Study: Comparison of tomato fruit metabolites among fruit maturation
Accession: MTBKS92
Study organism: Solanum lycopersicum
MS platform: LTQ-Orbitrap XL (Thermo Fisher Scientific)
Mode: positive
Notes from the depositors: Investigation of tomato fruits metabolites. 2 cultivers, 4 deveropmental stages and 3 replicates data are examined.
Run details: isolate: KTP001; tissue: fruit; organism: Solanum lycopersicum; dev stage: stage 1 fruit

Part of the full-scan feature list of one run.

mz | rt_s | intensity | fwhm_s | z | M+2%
136.062 | 98 | 2.1e5 | 8 | - | -
339.155 | 98 | 1.0e5 | 9 | - | -
235.184 | 98 | 3.2e4 | 8 | - | -
241.155 | 99 | 8.0e4 | 22 | - | -
397.056 | 99 | 4.7e4 | 26 | - | -
577.984 | 99 | 4.5e4 | 33 | - | -
154.050 | 99 | 3.2e4 | 8 | - | -
215.016 | 99 | 3.1e4 | 16 | - | -
327.088 | 100 | 6.9e4 | 7 | - | -
578.199 | 100 | 3.5e4 | 9 | - | -
578.281 | 100 | 3.3e4 | 10 | - | -
267.097 | 102 | 4.9e4 | 7 | - | -
578.038 | 102 | 4.0e4 | 16 | - | -
186.076 | 102 | 3.3e4 | 22 | - | -
229.155 | 103 | 5.6e4 | 14 | - | -
253.128 | 103 | 4.3e4 | 15 | - | -
109.101 | 103 | 3.6e4 | 55 | - | -
284.018 | 105 | 4.5e4 | 48 | - | -
267.107 | 105 | 3.5e4 | 12 | - | -
204.123 | 105 | 3.4e4 | 51 | - | -
122.537 | 105 | 3.3e4 | 36 | - | -
336.122 | 105 | 3.3e4 | 9 | - | -
213.112 | 105 | 3.1e4 | 56 | - | -
284.134 | 106 | 4.8e4 | 10 | - | -
322.107 | 106 | 4.4e4 | 13 | - | -
205.028 | 106 | 4.3e4 | 9 | - | -
249.045 | 106 | 3.1e4 | 22 | - | -
322.055 | 108 | 5.4e4 | 9 | - | -
200.044 | 109 | 6.8e4 | 33 | - | -
385.092 | 109 | 5.3e4 | 52 | - | -
315.048 | 109 | 4.3e4 | 14 | - | -
139.531 | 109 | 4.2e4 | 40 | - | -
173.117 | 109 | 3.5e4 | 50 | - | -
168.088 | 111 | 2.3e5 | 11 | - | -
280.995 | 111 | 6.0e4 | 67 | - | -
577.857 | 111 | 4.9e4 | 12 | - | -
220.060 | 111 | 4.3e4 | 8 | - | -
107.070 | 111 | 3.5e4 | 33 | - | -
277.092 | 114 | 1.2e5 | 12 | 1 | -
577.923 | 114 | 5.0e4 | 17 | - | -
